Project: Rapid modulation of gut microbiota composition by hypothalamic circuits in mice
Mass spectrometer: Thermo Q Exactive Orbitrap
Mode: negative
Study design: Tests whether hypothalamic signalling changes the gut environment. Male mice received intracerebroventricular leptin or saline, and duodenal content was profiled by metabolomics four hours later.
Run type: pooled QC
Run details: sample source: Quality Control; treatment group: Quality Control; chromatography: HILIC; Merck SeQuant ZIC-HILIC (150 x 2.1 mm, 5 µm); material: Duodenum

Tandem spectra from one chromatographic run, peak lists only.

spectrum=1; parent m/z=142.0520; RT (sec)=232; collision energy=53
56.720	81
64.221	77
66.177	77
68.893	82
70.403	83
74.712	91
77.065	82
82.535	83
83.370	76
100.041	100

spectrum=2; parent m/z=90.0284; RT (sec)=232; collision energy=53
54.337	30
57.101	29
63.654	31
64.919	36
65.092	35
65.126	29
67.368	33
68.292	29
74.635	33
90.029	100

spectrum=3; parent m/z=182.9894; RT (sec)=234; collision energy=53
68.996	100
112.987	23

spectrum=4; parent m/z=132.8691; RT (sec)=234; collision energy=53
50.743	7
68.996	77
91.994	10
93.282	10
105.844	9
110.616	8
132.869	100

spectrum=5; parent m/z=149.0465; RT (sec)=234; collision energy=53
72.146	23
78.434	25
85.361	24
91.989	100
96.485	32
111.678	26
116.129	29
123.623	29
124.129	26

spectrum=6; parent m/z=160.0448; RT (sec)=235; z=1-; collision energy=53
51.888	25
62.242	21
70.133	28
83.849	27
91.990	100
104.007	27
132.859	33

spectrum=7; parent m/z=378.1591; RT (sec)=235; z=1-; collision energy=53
62.486	13
79.958	100
81.005	17
149.116	19
247.402	15

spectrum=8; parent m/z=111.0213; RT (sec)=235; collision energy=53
50.677	67
64.673	78
79.958	79
100.478	100

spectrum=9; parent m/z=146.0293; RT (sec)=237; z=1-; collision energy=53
51.896	56
58.996	73
69.957	56
91.988	100
110.911	68

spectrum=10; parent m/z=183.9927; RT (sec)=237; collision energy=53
54.945	5
68.996	100
69.999	47
76.986	6
91.991	14
112.987	12
113.991	19

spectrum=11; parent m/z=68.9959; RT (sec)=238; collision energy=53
55.713	100

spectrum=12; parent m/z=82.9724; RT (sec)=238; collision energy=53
57.170	86
63.375	94
75.574	98
77.475	100

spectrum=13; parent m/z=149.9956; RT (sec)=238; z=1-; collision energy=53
56.514	97
67.094	100
78.415	100

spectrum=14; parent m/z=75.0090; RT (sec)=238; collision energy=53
51.539	23
53.177	24
59.287	26
65.811	27
75.009	100

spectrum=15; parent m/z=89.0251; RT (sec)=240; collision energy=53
71.014	2
87.010	2
89.025	100

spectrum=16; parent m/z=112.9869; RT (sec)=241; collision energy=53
68.996	100
91.991	3
112.987	3

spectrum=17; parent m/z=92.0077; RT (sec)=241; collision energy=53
51.329	99
59.735	90
63.755	100

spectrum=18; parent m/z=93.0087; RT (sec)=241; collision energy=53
52.940	22
64.007	40
65.014	69
65.999	34
93.010	100

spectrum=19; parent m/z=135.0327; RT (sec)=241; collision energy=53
65.015	54
66.010	17
89.025	42
91.992	21
92.026	100
108.993	19
115.025	19
135.033	76

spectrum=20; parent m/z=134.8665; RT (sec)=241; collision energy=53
65.014	31
89.025	21
91.991	25
92.026	66
134.867	100

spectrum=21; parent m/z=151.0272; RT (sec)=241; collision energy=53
51.402	68
52.573	69
56.252	85
58.760	85
65.225	80
69.302	86
73.595	93
91.631	80
91.989	100
91.994	88
105.578	85
131.538	88
139.947	86

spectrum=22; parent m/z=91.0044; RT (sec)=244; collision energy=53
66.142	93
72.841	100

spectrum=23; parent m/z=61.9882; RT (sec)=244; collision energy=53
61.988	100

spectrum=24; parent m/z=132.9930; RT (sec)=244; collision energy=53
68.996	100
88.885	9
91.992	42

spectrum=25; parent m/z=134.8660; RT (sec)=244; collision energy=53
65.015	26
66.010	13
89.025	19
92.026	61
134.867	100

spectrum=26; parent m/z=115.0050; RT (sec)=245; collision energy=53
51.168	75
52.248	62
53.215	63
54.366	75
63.385	76
64.235	83
85.847	75
91.989	94
91.994	100

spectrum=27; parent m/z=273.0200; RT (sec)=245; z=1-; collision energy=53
54.137	28
62.309	32
68.996	100
79.320	29
80.594	28
83.170	33
91.993	70
116.795	35
122.601	40
125.149	35
136.502	34
140.623	37
141.640	40
163.635	34

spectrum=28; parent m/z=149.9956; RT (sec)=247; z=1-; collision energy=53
51.500	23
52.155	28
52.339	26
57.218	27
79.059	32
104.653	30
106.006	42
149.996	100

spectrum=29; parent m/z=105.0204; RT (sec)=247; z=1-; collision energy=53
56.866	28
67.385	31
67.476	34
71.560	31
74.475	32
75.512	32
89.650	30
91.993	37
105.021	100

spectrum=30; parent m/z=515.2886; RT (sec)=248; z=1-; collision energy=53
79.958	100
81.954	63
91.992	65
119.984	14
120.923	13
195.058	14
515.285	96

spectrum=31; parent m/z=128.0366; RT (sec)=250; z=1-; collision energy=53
50.346	9
55.162	10
64.452	11
66.611	11
75.486	10
88.685	11
114.306	11
128.037	100

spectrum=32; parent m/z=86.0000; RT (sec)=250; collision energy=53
64.174	12
78.809	12
86.000	100

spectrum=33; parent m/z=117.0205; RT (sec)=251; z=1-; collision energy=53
61.638	69
73.942	99
82.383	75
91.992	100
99.225	87
100.606	77

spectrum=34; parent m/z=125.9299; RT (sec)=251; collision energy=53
70.027	84
71.089	73
91.990	98
125.930	100

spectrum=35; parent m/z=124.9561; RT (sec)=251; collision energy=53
62.655	15
74.625	15
96.961	100
97.814	19
101.194	20
116.000	18

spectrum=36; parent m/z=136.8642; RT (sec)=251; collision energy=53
54.024	34
67.047	35
91.992	46
118.847	42
136.865	100

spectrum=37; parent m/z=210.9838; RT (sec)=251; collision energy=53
57.054	73
63.889	74
70.888	77
189.095	100

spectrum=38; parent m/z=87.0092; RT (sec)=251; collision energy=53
56.798	96
70.377	100
74.479	98

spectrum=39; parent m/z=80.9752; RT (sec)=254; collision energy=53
57.804	100
60.405	88
65.476	96
71.581	82
77.979	95

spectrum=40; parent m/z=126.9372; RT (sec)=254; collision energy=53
58.963	23
82.947	100
91.990	82

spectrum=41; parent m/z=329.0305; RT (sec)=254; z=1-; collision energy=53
52.918	17
79.958	100
124.009	41
145.063	21
181.230	21
327.384	21

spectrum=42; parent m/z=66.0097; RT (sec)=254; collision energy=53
54.816	2
60.086	3
66.010	100

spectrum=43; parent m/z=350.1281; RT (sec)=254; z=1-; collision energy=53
64.401	21
68.598	21
79.958	100
103.250	21
114.256	23
134.702	21
159.860	22
183.059	19
202.275	26
226.506	25

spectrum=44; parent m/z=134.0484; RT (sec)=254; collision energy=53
65.948	74
91.991	78
107.037	67
110.877	66
125.034	78
134.049	100

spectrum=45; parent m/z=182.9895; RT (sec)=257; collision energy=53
68.996	100
112.987	25

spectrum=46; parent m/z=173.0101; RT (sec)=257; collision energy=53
60.567	84
63.745	79
93.851	100

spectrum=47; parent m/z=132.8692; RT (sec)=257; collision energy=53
53.974	12
68.996	100
91.989	31
91.994	33
112.987	19
132.869	60

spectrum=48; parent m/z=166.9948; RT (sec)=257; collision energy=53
50.227	63
51.822	77
66.023	81
68.996	100
135.453	82
152.084	94
154.571	84

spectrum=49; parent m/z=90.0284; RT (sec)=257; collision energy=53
50.028	35
72.797	37
87.582	37
90.029	100

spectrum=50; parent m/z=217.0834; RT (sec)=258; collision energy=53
50.179	69
58.993	100
69.438	77
73.204	78
73.494	79
77.136	84
77.213	90
78.490	78
91.992	94
146.470	96
164.948	86
191.330	98

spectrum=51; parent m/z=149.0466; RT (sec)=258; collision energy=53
56.749	79
86.670	100
86.699	96
107.662	92
128.471	87
146.642	85
